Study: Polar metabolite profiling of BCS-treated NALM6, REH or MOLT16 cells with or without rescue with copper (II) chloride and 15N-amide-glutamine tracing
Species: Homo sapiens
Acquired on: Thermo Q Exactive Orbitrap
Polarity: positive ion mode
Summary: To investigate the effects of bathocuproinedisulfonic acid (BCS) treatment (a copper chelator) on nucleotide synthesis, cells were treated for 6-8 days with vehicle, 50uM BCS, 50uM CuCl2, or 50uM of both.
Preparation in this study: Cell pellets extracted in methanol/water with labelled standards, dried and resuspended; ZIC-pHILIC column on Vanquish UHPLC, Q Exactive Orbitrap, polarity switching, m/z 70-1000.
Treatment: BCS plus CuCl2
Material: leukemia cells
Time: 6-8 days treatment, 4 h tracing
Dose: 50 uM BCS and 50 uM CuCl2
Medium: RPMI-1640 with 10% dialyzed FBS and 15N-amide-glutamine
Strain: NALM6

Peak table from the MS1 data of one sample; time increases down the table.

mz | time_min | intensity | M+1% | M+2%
194.104 | 6.49 | 3.6e5 | - | -
84.044 | 6.49 | 3.5e5 | - | -
139.087 | 6.49 | 3.5e5 | - | -
195.123 | 6.49 | 3.2e5 | - | -
184.108 | 6.49 | 3.2e5 | - | -
164.082 | 6.49 | 3.1e5 | - | -
182.093 | 6.49 | 3.0e5 | - | -
209.103 | 6.49 | 3.0e5 | - | -
183.088 | 6.49 | 3.0e5 | - | -
197.104 | 6.49 | 3.0e5 | - | -
195.088 | 6.49 | 3.0e5 | - | -
191.093 | 6.49 | 2.9e5 | - | -
134.071 | 6.49 | 2.8e5 | - | -
168.077 | 6.49 | 2.8e5 | - | -
148.087 | 6.49 | 2.7e5 | - | -
178.098 | 6.49 | 2.6e5 | - | -
177.114 | 6.49 | 2.6e5 | - | -
124.051 | 6.49 | 2.6e5 | - | -
205.108 | 6.49 | 2.5e5 | - | -
72.044 | 6.49 | 2.4e5 | - | -
207.124 | 6.49 | 2.4e5 | - | -
218.103 | 6.49 | 2.2e5 | - | -
232.119 | 6.49 | 2.0e5 | - | -
236.114 | 6.49 | 2.0e5 | - | -
138.076 | 6.49 | 1.9e5 | - | -
183.124 | 6.49 | 1.9e5 | - | -
180.113 | 6.49 | 1.9e5 | - | -
223.119 | 6.49 | 1.8e5 | - | -
141.102 | 6.49 | 1.8e5 | - | -
157.109 | 6.49 | 1.8e5 | - | -
173.082 | 6.49 | 1.8e5 | - | -
222.135 | 6.49 | 1.7e5 | - | -
169.072 | 6.49 | 1.6e5 | - | -
177.077 | 6.49 | 1.6e5 | - | -
188.093 | 6.49 | 1.6e5 | - | -
224.114 | 6.49 | 1.6e5 | - | -
234.134 | 6.49 | 1.6e5 | - | -
157.097 | 6.49 | 1.6e5 | - | -
230.065 | 6.49 | 1.5e5 | - | -
428.082 | 6.49 | 1.5e5 | - | -
194.093 | 6.49 | 1.4e5 | - | -
221.103 | 6.49 | 1.4e5 | - | -
207.088 | 6.49 | 1.4e5 | - | -
187.098 | 6.49 | 1.4e5 | - | -
162.103 | 6.49 | 1.3e5 | - | -
250.129 | 6.49 | 1.3e5 | - | -
182.129 | 6.49 | 1.3e5 | - | -
227.114 | 6.49 | 1.3e5 | - | -
153.102 | 6.49 | 1.2e5 | - | -
131.034 | 6.49 | 1.2e5 | - | -
219.098 | 6.49 | 1.2e5 | - | -
247.129 | 6.49 | 1.2e5 | - | -
212.114 | 6.49 | 1.2e5 | - | -
109.076 | 6.49 | 1.2e5 | - | -
225.134 | 6.49 | 1.1e5 | - | -
219.124 | 6.49 | 1.1e5 | - | -
238.129 | 6.49 | 1.1e5 | - | -
216.124 | 6.49 | 1.1e5 | - | -
169.097 | 6.49 | 1.1e5 | - | -
201.098 | 6.49 | 1.0e5 | - | -
239.113 | 6.49 | 1.0e5 | - | -
198.099 | 6.49 | 1.0e5 | - | -
235.118 | 6.49 | 9.9e4 | - | -
113.107 | 6.49 | 9.9e4 | - | -
217.108 | 6.49 | 9.8e4 | - | -
198.124 | 6.49 | 9.7e4 | - | -
143.093 | 6.49 | 9.7e4 | - | -
208.108 | 6.49 | 9.6e4 | - | -
235.130 | 6.49 | 9.4e4 | - | -
226.130 | 6.49 | 9.2e4 | - | -
124.091 | 6.49 | 9.1e4 | - | -
214.082 | 6.49 | 8.9e4 | - | -
237.098 | 6.49 | 8.9e4 | - | -
260.113 | 6.49 | 8.6e4 | - | -
180.125 | 6.49 | 8.6e4 | - | -
152.101 | 6.49 | 8.4e4 | - | -
186.124 | 6.49 | 7.8e4 | - | -
264.144 | 6.49 | 7.8e4 | - | -
251.124 | 6.52 | 9.7e4 | - | -
128.118 | 6.54 | 7.0e5 | - | -
103.087 | 6.54 | 4.8e5 | - | -
145.097 | 6.54 | 4.3e5 | - | -
319.019 | 6.69 | 7.4e5 | - | -
192.051 | 6.69 | 7.4e5 | - | -
126.103 | 6.69 | 6.1e5 | - | -
171.138 | 6.69 | 6.0e5 | - | -
122.071 | 6.69 | 6.0e5 | - | -
192.087 | 6.69 | 5.3e5 | - | -
232.081 | 6.69 | 5.2e5 | - | -
155.048 | 6.69 | 5.1e5 | - | -
176.114 | 6.69 | 4.1e5 | - | -
367.003 | 6.69 | 4.1e5 | - | -
284.069 | 6.69 | 4.0e5 | - | -
138.103 | 6.69 | 4.0e5 | - | -
168.113 | 6.69 | 3.3e5 | - | -
150.103 | 6.69 | 3.3e5 | - | -
410.072 | 6.69 | 3.3e5 | - | -
208.119 | 6.69 | 3.2e5 | - | -
204.087 | 6.69 | 3.2e5 | - | -
214.071 | 6.69 | 3.0e5 | - | -
289.054 | 6.69 | 3.0e5 | - | -
309.064 | 6.69 | 2.8e5 | - | -
164.082 | 6.69 | 2.8e5 | - | -
131.086 | 6.69 | 2.8e5 | - | -
129.105 | 6.69 | 2.7e5 | - | -
206.104 | 6.69 | 2.7e5 | - | -
378.967 | 6.69 | 2.6e5 | - | -
732.551 | 6.69 | 2.6e5 | - | -
335.014 | 6.69 | 2.4e5 | - | -
137.071 | 6.69 | 2.3e5 | - | -
138.056 | 6.69 | 2.2e5 | - | -
461.358 | 6.69 | 2.0e5 | - | -
787.598 | 6.69 | 2.0e5 | - | -
217.119 | 6.69 | 2.0e5 | - | -
428.082 | 6.69 | 1.9e5 | - | -
285.093 | 6.69 | 1.8e5 | - | -
181.072 | 6.69 | 1.7e5 | - | -
177.077 | 6.69 | 1.7e5 | - | -
188.093 | 6.69 | 1.6e5 | - | -
758.562 | 6.69 | 1.6e5 | - | -
128.143 | 6.69 | 1.6e5 | - | -
218.066 | 6.69 | 1.6e5 | - | -
810.597 | 6.69 | 1.6e5 | - | -
225.087 | 6.69 | 1.5e5 | - | -
156.066 | 6.69 | 1.5e5 | - | -
225.098 | 6.69 | 1.5e5 | - | -
233.114 | 6.69 | 1.4e5 | - | -
187.072 | 6.69 | 1.4e5 | - | -
210.099 | 6.69 | 1.4e5 | - | -
789.614 | 6.69 | 1.3e5 | - | -
703.570 | 6.69 | 1.3e5 | - | -
128.034 | 6.69 | 1.3e5 | - | -
295.048 | 6.69 | 1.3e5 | - | -
263.124 | 6.69 | 1.2e5 | - | -
162.103 | 6.69 | 1.1e5 | - | -
203.093 | 6.69 | 1.1e5 | - | -
262.129 | 6.69 | 1.1e5 | - | -
254.124 | 6.69 | 1.1e5 | - | -
266.124 | 6.69 | 1.0e5 | - | -
762.587 | 6.69 | 1.0e5 | - | -
264.108 | 6.69 | 1.0e5 | - | -
258.079 | 6.69 | 9.5e4 | - | -
246.097 | 6.69 | 8.6e4 | - | -
120.056 | 6.69 | 8.4e4 | - | -
202.180 | 6.69 | 7.9e4 | - | -
252.145 | 6.69 | 7.4e4 | - | -
85.076 | 6.71 | 9.1e5 | - | -
146.045 | 6.71 | 5.0e5 | - | -
438.059 | 6.71 | 4.1e5 | 22 | -
152.057 | 6.71 | 2.4e5 | - | -
201.051 | 6.71 | 7.8e4 | - | -
320.022 | 6.76 | 1.0e5 | - | -
516.038 | 6.84 | 2.7e5 | - | -
90.547 | 6.84 | 2.0e5 | - | -
450.932 | 6.84 | 1.9e5 | - | -
830.904 | 6.84 | 1.4e5 | - | -
118.123 | 6.84 | 1.3e5 | - | -
210.061 | 6.84 | 9.2e4 | - | -
171.113 | 6.86 | 8.7e5 | - | -
148.061 | 6.86 | 8.4e5 | - | -
185.092 | 6.86 | 7.8e5 | - | -
257.076 | 6.86 | 7.5e5 | - | -
129.102 | 6.86 | 7.1e5 | - | -
269.098 | 6.86 | 6.8e5 | 16 | -
215.066 | 6.86 | 6.2e5 | - | -
250.091 | 6.86 | 5.9e5 | 14 | -
228.195 | 6.86 | 5.1e5 | - | -
263.075 | 6.86 | 4.9e5 | - | -
104.071 | 6.86 | 4.6e5 | - | -
174.040 | 6.86 | 4.5e5 | - | -
280.135 | 6.86 | 4.0e5 | - | -
233.076 | 6.86 | 3.8e5 | - | -
239.139 | 6.86 | 3.0e5 | - | -
197.056 | 6.86 | 2.9e5 | - | -
178.123 | 6.86 | 2.4e5 | - | -
275.086 | 6.86 | 2.3e5 | - | -
245.065 | 6.86 | 2.2e5 | - | -
230.065 | 6.86 | 2.1e5 | - | -
234.097 | 6.86 | 2.1e5 | - | -
155.048 | 6.86 | 2.1e5 | - | -
278.086 | 6.86 | 2.0e5 | - | -
161.092 | 6.86 | 2.0e5 | - | -
144.066 | 6.86 | 1.8e5 | - | -
459.974 | 6.86 | 1.8e5 | - | -
220.082 | 6.86 | 1.7e5 | - | -
203.139 | 6.86 | 1.7e5 | - | -
273.071 | 6.86 | 1.6e5 | - | -
162.076 | 6.86 | 1.6e5 | - | -
150.113 | 6.86 | 1.6e5 | - | -
190.071 | 6.86 | 1.5e5 | - | -
261.107 | 6.86 | 1.5e5 | - | -
132.066 | 6.86 | 1.5e5 | - | -
191.067 | 6.86 | 1.4e5 | - | -
196.061 | 6.86 | 1.4e5 | - | -
260.075 | 6.86 | 1.4e5 | - | -
182.045 | 6.86 | 1.2e5 | - | -
398.976 | 6.86 | 1.2e5 | - | -
209.077 | 6.86 | 1.2e5 | - | -
345.085 | 6.86 | 1.2e5 | - | -
134.081 | 6.86 | 1.1e5 | - | -
302.242 | 6.86 | 1.1e5 | - | -
150.027 | 6.86 | 1.1e5 | - | -
630.045 | 6.86 | 1.1e5 | - | -
227.103 | 6.86 | 1.1e5 | - | -
198.186 | 6.86 | 1.0e5 | - | -
496.939 | 6.86 | 1.0e5 | - | -
219.057 | 6.86 | 1.0e5 | - | -
460.041 | 6.86 | 9.8e4 | - | -
206.066 | 6.86 | 9.8e4 | - | -
305.097 | 6.86 | 9.6e4 | - | -
170.118 | 6.86 | 9.5e4 | - | -
232.094 | 6.86 | 9.4e4 | - | -
310.110 | 6.86 | 9.3e4 | - | -
194.118 | 6.86 | 9.2e4 | - | -
341.046 | 6.86 | 9.1e4 | - | -
130.086 | 6.86 | 9.1e4 | - | -
224.103 | 6.86 | 9.0e4 | - | -
544.034 | 6.86 | 9.0e4 | - | -
200.056 | 6.86 | 8.8e4 | - | -
276.194 | 6.86 | 8.6e4 | - | -
256.263 | 6.86 | 8.5e4 | - | -
242.066 | 6.86 | 8.5e4 | - | -
188.056 | 6.86 | 8.1e4 | - | -
145.061 | 6.86 | 7.5e4 | - | -
277.140 | 6.86 | 7.3e4 | - | -
277.102 | 6.86 | 7.3e4 | - | -
74.096 | 6.89 | 5.6e5 | - | -
102.128 | 6.89 | 2.1e5 | - | -
253.081 | 6.89 | 7.4e4 | - | -
81.045 | 6.94 | 4.1e5 | - | -
99.079 | 6.94 | 2.3e5 | - | -
111.067 | 6.94 | 8.6e4 | - | -
100.039 | 6.94 | 7.5e4 | - | -
836.907 | 6.96 | 5.6e5 | - | -
852.882 | 6.96 | 1.7e5 | - | -
838.905 | 6.96 | 1.4e5 | - | -
852.173 | 6.96 | 1.1e5 | - | -
300.068 | 6.96 | 9.5e4 | - | -
397.143 | 6.96 | 9.4e4 | - | -
113.107 | 6.99 | 3.6e5 | - | -
90.091 | 6.99 | 3.0e5 | - | -
84.044 | 7.06 | 7.2e5 | - | -
72.081 | 7.06 | 4.3e5 | - | -
146.062 | 7.06 | 8.6e4 | - | -
181.029 | 7.14 | 4.0e5 | - | -
103.039 | 7.14 | 3.8e5 | - | -
166.072 | 7.14 | 3.5e5 | - | -
240.109 | 7.14 | 3.2e5 | - | -
220.094 | 7.14 | 2.9e5 | - | -
132.095 | 7.14 | 2.1e5 | - | -
177.088 | 7.14 | 2.1e5 | - | -
224.039 | 7.14 | 1.9e5 | - | -
122.072 | 7.14 | 1.9e5 | - | -
234.076 | 7.14 | 1.7e5 | - | -
223.100 | 7.14 | 1.5e5 | - | -
247.109 | 7.14 | 1.5e5 | - | -
140.002 | 7.14 | 1.5e5 | - | -
161.165 | 7.14 | 1.4e5 | - | -
124.083 | 7.14 | 1.4e5 | - | -
150.058 | 7.14 | 1.2e5 | - | -
722.506 | 7.14 | 9.9e4 | - | -
117.068 | 7.16 | 8.1e5 | - | -
116.066 | 7.16 | 6.0e5 | - | -
440.941 | 7.16 | 3.5e5 | - | -
173.201 | 7.16 | 2.9e5 | - | -
146.165 | 7.16 | 2.8e5 | - | -
436.141 | 7.16 | 2.7e5 | - | -
242.124 | 7.16 | 2.4e5 | - | -
120.061 | 7.16 | 2.1e5 | - | -
444.378 | 7.16 | 2.0e5 | - | -
837.910 | 7.16 | 1.9e5 | - | -
804.939 | 7.16 | 1.8e5 | - | -
206.077 | 7.16 | 1.8e5 | - | -
164.092 | 7.16 | 1.5e5 | - | -
408.970 | 7.16 | 1.4e5 | - | -
120.070 | 7.16 | 1.4e5 | - | -
183.062 | 7.16 | 1.4e5 | - | -
120.069 | 7.16 | 1.3e5 | - | -
123.097 | 7.16 | 1.2e5 | - | -
116.083 | 7.16 | 1.1e5 | - | -
457.303 | 7.16 | 1.1e5 | - | -
158.165 | 7.16 | 1.1e5 | - | -
241.117 | 7.16 | 9.7e4 | - | -
116.066 | 7.21 | 5.8e5 | - | -
287.086 | 7.21 | 4.9e5 | 18 | -
230.186 | 7.21 | 3.5e5 | - | -
806.936 | 7.21 | 1.8e5 | - | -
243.110 | 7.21 | 1.8e5 | - | -
124.024 | 7.21 | 1.6e5 | - | -
160.133 | 7.21 | 1.6e5 | - | -
295.052 | 7.21 | 1.4e5 | - | -
116.063 | 7.21 | 1.4e5 | - | -
277.054 | 7.21 | 1.1e5 | - | -
116.103 | 7.21 | 9.4e4 | - | -
121.063 | 7.21 | 8.7e4 | - | -
189.196 | 7.21 | 8.6e4 | - | -
251.123 | 7.21 | 7.8e4 | - | -
130.050 | 7.26 | 5.0e5 | - | -
241.154 | 7.26 | 2.8e5 | - | -
214.032 | 7.26 | 2.4e5 | - | -
121.040 | 7.26 | 1.8e5 | - | -
434.127 | 7.26 | 1.6e5 | - | -
325.062 | 7.26 | 1.3e5 | - | -
248.112 | 7.26 | 1.2e5 | - | -
559.996 | 7.26 | 9.9e4 | - | -
317.096 | 7.26 | 9.6e4 | - | -
124.063 | 7.26 | 9.5e4 | - | -
317.085 | 7.26 | 8.9e4 | - | -
319.112 | 7.26 | 8.0e4 | - | -
116.067 | 7.28 | 8.1e5 | - | -
75.076 | 7.28 | 7.9e5 | - | -
284.076 | 7.28 | 6.8e5 | 12 | -
282.082 | 7.28 | 6.4e5 | - | -
261.143 | 7.28 | 5.4e5 | - | -
245.076 | 7.28 | 5.0e5 | - | -
121.081 | 7.28 | 4.8e5 | - | -
88.112 | 7.28 | 4.0e5 | - | -
289.102 | 7.28 | 3.5e5 | - | -
187.108 | 7.28 | 3.4e5 | - | -
273.071 | 7.28 | 3.0e5 | - | -
367.003 | 7.28 | 2.8e5 | - | -
271.091 | 7.28 | 2.8e5 | - | -
201.087 | 7.28 | 2.5e5 | - | -
227.066 | 7.28 | 2.4e5 | - | -
388.985 | 7.28 | 2.0e5 | - | -
109.040 | 7.28 | 1.8e5 | - | -
217.118 | 7.28 | 1.8e5 | - | -
387.102 | 7.28 | 1.8e5 | - | -
201.051 | 7.28 | 1.7e5 | - | -
297.068 | 7.28 | 1.7e5 | - | -
116.037 | 7.28 | 1.7e5 | - | -
433.107 | 7.28 | 1.6e5 | - | -
71.069 | 7.28 | 1.5e5 | - | -
199.072 | 7.28 | 1.5e5 | - | -
190.084 | 7.28 | 1.4e5 | - | -
371.052 | 7.28 | 1.3e5 | - | -
421.143 | 7.28 | 1.1e5 | - | -
186.040 | 7.28 | 1.0e5 | - | -
125.035 | 7.28 | 1.0e5 | - | -
176.139 | 7.28 | 9.2e4 | - | -
415.096 | 7.28 | 9.1e4 | - | -
373.122 | 7.28 | 8.8e4 | - | -
358.123 | 7.28 | 7.8e4 | - | -
256.081 | 7.28 | 7.6e4 | - | -
432.148 | 7.28 | 7.4e4 | - | -
391.097 | 7.31 | 8.3e4 | - | -
112.087 | 7.41 | 5.9e5 | - | -
87.092 | 7.41 | 4.9e5 | - | -
99.079 | 7.41 | 4.0e5 | - | -
101.071 | 7.41 | 3.9e5 | - | -
126.103 | 7.41 | 2.9e5 | - | -
113.071 | 7.41 | 2.8e5 | - | -
97.076 | 7.41 | 2.7e5 | - | -
85.076 | 7.41 | 2.2e5 | - | -
110.071 | 7.41 | 1.9e5 | - | -
155.093 | 7.41 | 1.6e5 | - | -
73.076 | 7.41 | 1.4e5 | - | -
130.098 | 7.41 | 1.4e5 | - | -
127.087 | 7.41 | 1.2e5 | - | -
384.151 | 7.43 | 9.1e5 | - | -
229.081 | 7.43 | 8.8e5 | 12 | -
117.068 | 7.43 | 8.5e5 | - | -
306.080 | 7.43 | 8.1e5 | - | -
75.076 | 7.43 | 5.6e5 | - | -
191.103 | 7.43 | 5.0e5 | - | -
272.075 | 7.43 | 4.9e5 | - | -
538.005 | 7.43 | 4.3e5 | - | -
194.102 | 7.43 | 4.3e5 | - | -
318.080 | 7.43 | 3.8e5 | - | -
320.077 | 7.43 | 2.4e5 | - | -
328.062 | 7.43 | 2.4e5 | - | -
248.076 | 7.43 | 2.4e5 | - | -
316.064 | 7.43 | 2.3e5 | - | -
399.101 | 7.43 | 2.1e5 | - | -
278.098 | 7.43 | 2.1e5 | - | -
189.123 | 7.43 | 2.0e5 | - | -
136.039 | 7.43 | 1.9e5 | - | -
361.122 | 7.43 | 1.7e5 | - | -
307.112 | 7.43 | 1.7e5 | - | -
159.076 | 7.43 | 1.5e5 | - | -
438.123 | 7.43 | 1.5e5 | - | -
359.252 | 7.43 | 1.4e5 | - | -
85.028 | 7.43 | 1.4e5 | - | -
131.082 | 7.43 | 1.3e5 | - | -
157.097 | 7.43 | 1.2e5 | - | -
344.107 | 7.43 | 1.2e5 | - | -
137.035 | 7.43 | 1.1e5 | - | -
233.065 | 7.43 | 1.1e5 | - | -
121.087 | 7.43 | 1.0e5 | - | -
293.085 | 7.43 | 9.5e4 | - | -
501.389 | 7.43 | 8.6e4 | - | -
410.070 | 7.43 | 8.3e4 | - | -
347.095 | 7.43 | 8.3e4 | - | -
125.084 | 7.46 | 4.1e5 | - | -
137.082 | 7.46 | 3.2e5 | - | -
167.093 | 7.46 | 2.8e5 | - | -
166.109 | 7.46 | 2.2e5 | - | -
153.113 | 7.46 | 1.6e5 | - | -
163.098 | 7.46 | 1.3e5 | - | -
165.113 | 7.46 | 1.1e5 | - | -
